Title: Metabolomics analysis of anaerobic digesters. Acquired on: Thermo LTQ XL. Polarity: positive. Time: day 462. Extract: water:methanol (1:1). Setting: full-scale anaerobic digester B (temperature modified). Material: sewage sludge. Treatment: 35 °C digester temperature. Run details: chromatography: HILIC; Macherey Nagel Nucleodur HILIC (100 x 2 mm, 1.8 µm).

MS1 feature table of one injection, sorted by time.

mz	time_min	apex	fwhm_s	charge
436.944	15.55	1.1e4	13	-
158.000	15.55	9.3e3	14	-
356.473	15.55	9.2e3	7	-
165.109	15.57	2.5e5	9	-
104.992	15.57	2.9e4	9	-
200.018	15.57	2.9e4	7	-
104.107	15.57	1.5e4	18	-
502.373	15.57	1.1e4	17	-
217.105	15.57	9.9e3	10	-
523.302	15.58	1.7e4	13	-
167.110	15.58	1.1e4	18	-
228.494	15.58	1.0e4	15	-
158.985	15.60	2.5e4	11	-
105.042	15.60	1.1e4	16	-
243.287	15.60	1.0e4	10	-
139.989	15.60	1.0e4	27	-
158.153	15.60	9.4e3	8	-
164.106	15.61	5.7e4	5	-
256.951	15.61	1.2e4	16	-
218.975	15.61	9.4e3	12	-
112.895	15.64	1.6e4	56	-
199.180	15.64	1.1e4	28	-
59.061	15.66	3.1e4	8	-
479.278	15.67	1.4e4	6	-
164.125	15.67	8.2e3	10	-
164.115	15.69	2.5e4	9	-
164.104	15.70	3.2e4	16	-
256.945	15.70	1.5e4	17	-
164.080	15.70	1.5e4	28	-
200.030	15.70	1.4e4	14	-
306.264	15.70	8.8e3	12	-
207.159	15.72	1.0e4	10	-
98.965	15.72	8.0e3	18	-
98.000	15.72	7.9e3	12	-
287.116	15.73	7.8e4	15	-
191.022	15.73	1.5e4	5	-
194.650	15.73	9.1e3	39	-
572.942	15.73	8.9e3	11	-
180.950	15.73	8.7e3	12	-
301.007	15.73	7.6e3	10	-
193.143	15.76	1.3e4	31	-
155.154	15.76	1.2e4	12	-
114.892	15.76	7.8e3	21	-
199.982	15.76	7.6e3	7	-
136.940	15.78	1.2e5	180	-
256.951	15.78	1.1e4	8	-
59.047	15.78	8.3e3	30	-
143.994	15.79	1.2e4	20	-
81.520	15.81	1.1e4	4	-
168.122	15.81	9.4e3	22	-
204.945	15.81	8.1e3	11	-
118.086	15.82	3.0e4	114	-
146.094	15.82	1.9e4	8	-
309.099	15.82	1.1e4	23	-
256.953	15.82	1.1e4	15	-
82.026	15.82	9.7e3	15	-
96.921	15.82	7.8e3	16	-
326.067	15.84	1.7e4	49	-
200.013	15.84	1.4e4	12	-
138.938	15.85	1.7e4	73	-
267.172	15.85	1.1e4	20	-
261.047	15.85	9.4e3	12	-
185.021	15.85	7.7e3	4	-
287.116	15.87	8.2e4	5	1
146.093	15.87	2.2e4	7	-
302.305	15.87	1.5e4	13	-
180.950	15.87	1.1e4	9	-
77.071	15.88	2.4e4	19	-
114.091	15.90	2.0e4	23	-
164.118	15.90	2.0e4	7	-
391.284	15.90	1.8e4	23	-
159.999	15.90	1.2e4	14	-
158.980	15.90	1.1e4	10	-
139.990	15.90	1.0e4	32	-
184.990	15.91	1.3e4	16	-
217.104	15.91	9.6e3	8	-
200.027	15.93	3.8e4	45	-
158.985	15.93	2.2e4	35	-
60.043	15.93	2.0e4	5	-
60.045	15.93	1.9e4	10	-
256.949	15.93	1.5e4	19	-
109.076	15.93	8.0e3	8	-
157.999	15.93	7.6e3	9	-
166.114	15.94	1.9e4	10	-
164.106	15.96	5.5e4	4	-
286.120	15.96	1.4e4	18	-
191.022	15.96	1.2e4	48	-
98.975	15.97	3.1e4	14	-
151.096	15.97	1.8e4	59	-
277.478	15.97	1.3e4	13	-
243.287	15.98	1.9e4	12	-
198.950	16.01	1.9e4	36	-
259.060	16.01	9.2e3	12	-
201.020	16.01	7.6e3	13	-
164.106	16.03	6.4e4	8	-
104.107	16.03	1.5e4	19	-
163.132	16.03	1.2e4	49	-
83.060	16.03	1.1e4	21	-
435.250	16.04	2.0e4	115	-
307.488	16.04	1.5e4	18	-
507.328	16.04	1.3e4	26	-
406.202	16.04	8.2e3	23	-
218.975	16.04	8.0e3	9	-
268.097	16.06	2.7e4	7	-
207.993	16.06	1.1e4	22	-
164.096	16.06	8.6e3	9	-
164.103	16.07	2.3e4	12	-
321.957	16.07	2.3e4	26	-
98.975	16.07	1.6e4	6	-
184.990	16.07	1.3e4	9	-
177.007	16.07	1.2e4	11	-
81.520	16.07	1.1e4	9	-
99.091	16.07	9.0e3	8	-
287.116	16.09	8.6e4	20	-
200.042	16.09	1.5e4	28	-
197.955	16.09	1.0e4	12	-
261.047	16.09	7.7e3	6	-
150.094	16.10	1.1e4	45	-
297.966	16.10	9.8e3	12	-
458.350	16.10	9.2e3	9	-
257.968	16.10	8.8e3	16	-
163.968	16.12	1.6e5	27	-
200.019	16.12	3.1e4	8	-
104.992	16.12	3.0e4	7	-
200.028	16.12	2.7e4	37	-
286.107	16.12	1.2e4	7	-
286.121	16.12	1.2e4	17	-
309.098	16.12	9.2e3	11	-
98.975	16.13	2.6e4	12	-
112.895	16.13	1.9e4	18	-
166.114	16.13	1.5e4	16	-
117.113	16.13	1.1e4	65	-
141.965	16.15	1.0e4	51	-
183.047	16.16	2.2e4	7	-
325.073	16.16	1.9e4	47	-
124.086	16.16	1.8e4	50	-
155.154	16.16	9.1e3	13	-
158.012	16.18	1.6e5	51	-
131.162	16.18	1.3e4	23	-
59.047	16.18	8.3e3	12	-
158.996	16.19	3.2e5	10	-
567.328	16.19	9.5e3	12	-
455.347	16.22	1.4e4	49	-
164.096	16.22	7.7e3	4	-
101.071	16.24	5.0e4	45	-
114.091	16.24	1.6e4	4	-
356.472	16.24	9.7e3	8	-
200.996	16.24	9.0e3	12	-
289.113	16.24	7.8e3	17	-
143.994	16.27	1.1e4	12	-
100.112	16.27	8.7e3	13	-
105.042	16.28	1.5e4	13	-
163.957	16.28	8.7e3	19	-
157.998	16.28	8.4e3	18	-
261.047	16.28	8.2e3	4	-
287.117	16.30	9.0e4	12	1
480.279	16.30	9.5e3	20	-
273.167	16.30	7.4e3	8	-
158.996	16.31	2.7e5	8	-
164.106	16.31	6.5e4	9	-
192.141	16.31	5.3e4	21	-
377.007	16.31	2.2e4	17	-
77.071	16.31	2.1e4	29	-
207.993	16.31	1.3e4	9	-
96.921	16.31	1.3e4	46	-
206.941	16.31	9.2e3	10	-
306.264	16.31	7.5e3	4	-
200.019	16.33	2.3e4	15	-
90.526	16.33	1.3e4	17	-
165.109	16.34	2.2e5	4	-
104.107	16.34	2.0e4	5	-
261.131	16.34	8.9e3	8	-
205.998	16.34	7.7e3	11	-
358.368	16.36	9.3e3	10	-
83.060	16.37	1.2e4	23	-
164.140	16.37	1.2e4	19	-
165.109	16.39	2.0e5	8	-
87.091	16.39	8.6e4	39	-
198.950	16.39	1.3e4	20	-
325.953	16.39	9.7e3	6	-
182.991	16.40	1.9e4	66	-
204.945	16.40	1.2e4	18	-
185.021	16.40	1.0e4	6	-
77.004	16.40	8.0e3	12	-
104.992	16.41	1.9e4	26	-
223.989	16.41	1.3e4	29	-
207.994	16.41	9.9e3	4	-
157.999	16.41	7.8e3	18	-
164.106	16.43	4.7e4	7	-
164.099	16.43	1.3e4	9	-
212.086	16.43	8.7e3	21	-
164.113	16.44	7.3e4	12	-
200.019	16.44	2.4e4	4	-
164.080	16.44	1.5e4	26	-
104.107	16.44	1.5e4	12	-
286.107	16.44	1.3e4	5	-
282.013	16.44	8.1e3	10	-
166.114	16.46	1.6e4	21	-
117.113	16.46	9.5e3	9	-
61.047	16.47	1.2e4	12	-
200.032	16.47	1.0e4	9	-
358.367	16.47	9.5e3	8	-
164.140	16.49	1.5e4	10	-
65.019	16.49	1.4e4	8	-
256.951	16.49	1.3e4	25	-
237.944	16.49	7.7e3	9	-
100.112	16.50	9.0e3	14	-
139.989	16.50	8.9e3	28	-
158.996	16.52	3.2e5	18	-
208.990	16.52	5.0e4	141	-
200.018	16.52	1.9e4	12	-
420.280	16.52	1.4e4	4	-
277.477	16.52	1.4e4	17	-
130.159	16.53	2.3e5	103	-
74.096	16.53	1.7e5	60	-
98.975	16.53	3.6e4	7	-
105.042	16.53	1.4e4	14	-
286.105	16.53	1.1e4	17	-
95.061	16.53	9.4e3	8	-
155.154	16.55	1.0e4	13	-
309.098	16.55	1.0e4	15	-
99.091	16.55	9.7e3	10	-
223.010	16.55	9.1e3	9	-
223.005	16.56	4.7e4	60	-
274.274	16.56	1.2e4	8	-
354.907	16.56	7.5e3	5	-
287.116	16.58	8.1e4	11	-
207.159	16.58	9.4e3	13	-
164.106	16.59	6.6e4	7	-
193.143	16.59	1.3e4	44	-
207.993	16.59	1.2e4	13	-
82.026	16.59	8.9e3	8	-
201.002	16.59	8.3e3	10	-
98.975	16.61	2.3e4	4	-
200.019	16.61	2.1e4	20	-
117.113	16.61	8.2e3	15	-
200.042	16.62	1.2e4	18	-
158.988	16.62	1.1e4	6	-
81.520	16.62	9.9e3	17	-
139.968	16.64	1.6e4	22	-
268.103	16.64	1.2e4	41	-
146.099	16.65	1.2e4	21	-
165.109	16.67	2.1e5	5	-
60.063	16.67	2.7e4	8	-
112.895	16.67	1.7e4	54	-
325.953	16.67	9.5e3	11	-
74.096	16.70	1.6e5	28	-
288.110	16.70	6.0e4	9	-
98.975	16.70	2.4e4	12	-
182.948	16.70	9.2e3	5	-
144.982	16.71	5.2e4	80	-
326.067	16.71	1.6e4	24	-
64.015	16.71	1.2e4	21	-
261.047	16.71	9.2e3	12	-
302.305	16.71	8.9e3	42	-
199.005	16.73	1.5e4	28	-
507.329	16.76	1.1e4	10	-
90.525	16.76	1.1e4	9	-
256.954	16.76	7.5e3	9	-
158.987	16.77	1.3e4	12	-
205.998	16.77	9.1e3	21	-
81.987	16.79	4.0e4	37	-
104.992	16.79	2.0e4	12	-
198.950	16.79	1.5e4	16	-
289.113	16.79	1.2e4	6	-
256.945	16.79	1.1e4	6	-
480.280	16.79	1.0e4	18	-
228.493	16.79	9.6e3	8	-
139.991	16.79	9.5e3	53	-
135.101	16.79	9.4e3	8	-
194.648	16.79	9.2e3	27	-
177.006	16.79	9.0e3	15	-
164.104	16.80	2.6e4	11	-
384.082	16.80	2.2e4	50	-
200.018	16.80	2.2e4	16	-
204.945	16.80	1.4e4	12	-
317.989	16.80	1.0e4	16	-
358.012	16.80	9.4e3	11	-
191.022	16.80	9.2e3	9	-
109.076	16.80	8.1e3	9	-
167.964	16.82	5.6e4	114	-
181.979	16.82	3.6e4	100	-
143.994	16.82	9.3e3	6	-
239.106	16.82	8.0e3	20	-
323.954	16.83	1.8e4	30	-
286.121	16.83	1.3e4	24	-
168.122	16.83	9.2e3	31	-
365.157	16.83	8.6e3	10	-
158.980	16.83	7.6e3	6	-
165.109	16.85	2.4e5	26	-
204.995	16.85	1.5e5	165	-
287.117	16.85	9.8e4	24	-
206.991	16.85	6.7e4	156	-
164.106	16.85	6.2e4	10	-
198.185	16.85	3.5e4	38	-
178.125	16.85	2.5e4	20	-
218.996	16.85	2.5e4	9	-
325.073	16.85	1.9e4	29	-
146.093	16.85	1.9e4	8	-
158.001	16.85	1.1e4	20	-
268.097	16.86	2.6e4	10	-
316.001	16.86	1.8e4	13	-
227.001	16.86	1.7e4	70	-
377.006	16.86	1.3e4	39	-
240.015	16.86	1.2e4	29	-
180.950	16.88	1.9e4	22	-
117.113	16.88	1.3e4	16	-
198.950	16.88	8.8e3	5	-
87.091	16.89	3.4e4	7	-
114.091	16.89	2.0e4	17	-
225.002	16.91	2.6e4	80	-
146.980	16.92	2.8e4	15	-
158.985	16.92	1.4e4	17	-
243.287	16.92	1.3e4	8	-
112.896	16.92	1.2e4	7	-
200.042	16.92	1.2e4	18	-
83.060	16.92	9.9e3	45	-
474.975	16.92	7.8e3	19	-
114.091	16.94	2.1e4	43	-
326.068	16.94	1.1e4	21	-
358.367	16.94	1.0e4	28	-
204.944	16.94	9.6e3	12	-
212.086	16.94	8.8e3	5	-
307.488	16.94	8.1e3	13	-
164.079	16.94	7.6e3	8	-
164.971	16.95	8.7e3	4	-
77.071	16.96	2.3e4	24	-
98.975	16.96	1.7e4	20	-
286.106	16.96	1.3e4	26	-
213.934	16.96	1.3e4	42	-
159.999	16.96	9.2e3	8	-
164.107	16.98	6.8e4	16	-
155.154	16.98	1.1e4	21	-
170.129	16.98	9.9e3	4	-
165.965	16.99	9.5e4	162	1
288.117	16.99	1.2e4	59	-
59.073	16.99	8.9e3	115	-
479.276	17.01	2.1e4	38	-
166.114	17.01	1.7e4	10	-
268.103	17.01	1.3e4	53	-
80.993	17.01	9.7e3	13	-
305.157	17.01	9.1e3	19	-
164.119	17.02	1.5e4	11	-
463.304	17.02	8.9e3	8	-
164.140	17.04	1.5e4	13	-
177.007	17.04	1.0e4	11	-
289.112	17.05	1.1e4	12	-
420.280	17.05	8.6e3	5	-
200.031	17.05	8.4e3	6	-
200.014	17.05	7.7e3	7	-
180.994	17.07	3.3e4	17	-
198.950	17.07	1.3e4	33	-
298.994	17.07	8.8e3	6	-
306.264	17.07	8.4e3	11	-
158.153	17.08	1.1e4	15	-
256.948	17.08	8.7e3	11	-
256.939	17.10	2.5e4	16	-
105.042	17.10	1.6e4	18	-
273.167	17.10	8.1e3	8	-
200.996	17.10	7.5e3	7	-
158.012	17.14	1.0e5	29	-
287.116	17.14	8.8e4	8	-
87.091	17.16	2.6e4	21	-
200.018	17.16	1.9e4	10	-
197.955	17.16	9.9e3	8	-
205.998	17.16	7.6e3	5	-
166.115	17.17	1.2e4	21	-
184.990	17.17	1.1e4	46	-
159.999	17.17	9.4e3	21	-
406.202	17.17	9.4e3	8	-
164.095	17.17	8.8e3	33	-
164.125	17.17	8.4e3	4	-
164.080	17.19	1.6e4	24	-
262.981	17.19	1.4e4	6	-
193.143	17.19	1.1e4	29	-
212.086	17.19	9.4e3	5	-
164.116	17.20	3.0e4	25	-
182.947	17.20	2.1e4	12	-
158.996	17.22	1.6e5	4	-
420.280	17.22	8.5e3	10	-
195.123	17.22	7.4e3	5	-
130.159	17.23	1.9e5	28	-
166.106	17.23	1.4e5	38	-
164.107	17.23	8.5e4	4	-
124.086	17.23	1.8e4	4	-
146.093	17.23	1.6e4	15	-
280.931	17.23	9.9e3	20	-
204.944	17.23	7.6e3	13	-
286.106	17.25	1.4e4	51	-
139.968	17.25	1.3e4	8	-
326.068	17.26	1.3e4	12	-
256.951	17.26	8.7e3	25	-
237.944	17.26	7.9e3	8	-
164.104	17.28	2.2e4	10	-
158.996	17.29	2.3e5	34	-
98.975	17.29	2.6e4	12	-
185.974	17.31	1.7e4	21	-
104.107	17.31	1.2e4	18	-
507.328	17.31	1.1e4	18	-
289.113	17.31	9.0e3	11	-
